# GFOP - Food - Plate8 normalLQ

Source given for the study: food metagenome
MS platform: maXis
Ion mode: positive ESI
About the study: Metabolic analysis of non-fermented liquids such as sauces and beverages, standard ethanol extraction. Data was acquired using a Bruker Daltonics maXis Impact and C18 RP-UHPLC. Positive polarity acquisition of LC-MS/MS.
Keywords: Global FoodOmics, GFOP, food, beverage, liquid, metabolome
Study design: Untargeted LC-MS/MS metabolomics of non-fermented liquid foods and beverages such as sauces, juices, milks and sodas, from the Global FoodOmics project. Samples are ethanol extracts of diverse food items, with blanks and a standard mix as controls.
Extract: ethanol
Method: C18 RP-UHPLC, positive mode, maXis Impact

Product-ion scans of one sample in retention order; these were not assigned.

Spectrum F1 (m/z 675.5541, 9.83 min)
[675.5528,100] [184.0733,11] [397.3333,10] [419.3072,4] [383.3156,4]
[313.2714,4] [565.5226,4] [537.4945,3] [411.3470,3] [559.4655,3]

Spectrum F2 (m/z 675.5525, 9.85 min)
[675.5535,100] [397.3312,13] [184.0716,11] [313.2702,8] [411.3440,6]
[537.4921,5] [559.4696,4] [419.3147,4] [405.2959,3] [109.1033,3]

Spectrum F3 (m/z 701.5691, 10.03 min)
[701.5690,100] [184.0735,85] [339.2900,75] [397.3309,11] [340.2928,11]
[364.2602,10] [561.5255,10] [279.2694,7] [563.5054,7] [419.3155,6]

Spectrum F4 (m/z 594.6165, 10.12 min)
[240.2687,100] [576.6087,43] [254.2854,35] [354.3728,30] [577.6108,20]
[241.2705,15] [268.3010,13] [258.2802,13] [594.6169,12] [340.3588,10]

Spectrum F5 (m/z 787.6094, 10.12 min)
[184.0732,100] [603.5355,12] [784.5745,10] [146.9817,7] [604.5397,6]
[185.0761,6] [725.5025,5] [601.5105,4] [785.5841,4] [600.5071,3]

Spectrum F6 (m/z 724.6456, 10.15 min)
[337.2737,100] [184.0728,57] [339.2907,42] [392.2943,15] [587.5380,13]
[338.2772,12] [185.0787,12] [307.2983,9] [603.5386,8] [340.2926,6]

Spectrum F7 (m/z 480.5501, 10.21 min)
[480.5505,100] [86.0968,6]

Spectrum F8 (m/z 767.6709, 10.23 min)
[184.0729,100] [185.0761,25] [186.0779,24] [467.4142,22] [629.5522,20]
[493.4229,15] [577.5188,10] [764.5960,10] [468.4111,7] [630.5560,6]

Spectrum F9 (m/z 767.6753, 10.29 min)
[184.0732,100] [467.4088,30] [186.0773,24] [185.0762,22] [629.5509,21]
[577.5205,14] [493.4253,11] [764.5930,10] [549.4879,10] [468.4178,9]

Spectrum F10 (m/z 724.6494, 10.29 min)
[337.2741,100] [184.0733,33] [339.2907,32] [392.2942,18] [587.5396,12]
[338.2752,10] [603.5290,8] [263.2385,7] [185.0766,7] [307.3007,7]

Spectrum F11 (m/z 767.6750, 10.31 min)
[184.0731,100] [467.4107,33] [185.0767,29] [186.0774,26] [493.4247,24]
[629.5496,20] [577.5206,16] [549.4894,13] [764.5987,11] [468.4114,9]

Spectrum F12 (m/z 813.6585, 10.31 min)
[184.0733,100] [813.6569,46] [629.5508,17] [630.5557,11] [810.5956,9]
[185.0756,6] [811.6160,5] [493.4281,4] [631.5589,3] [531.4047,3]
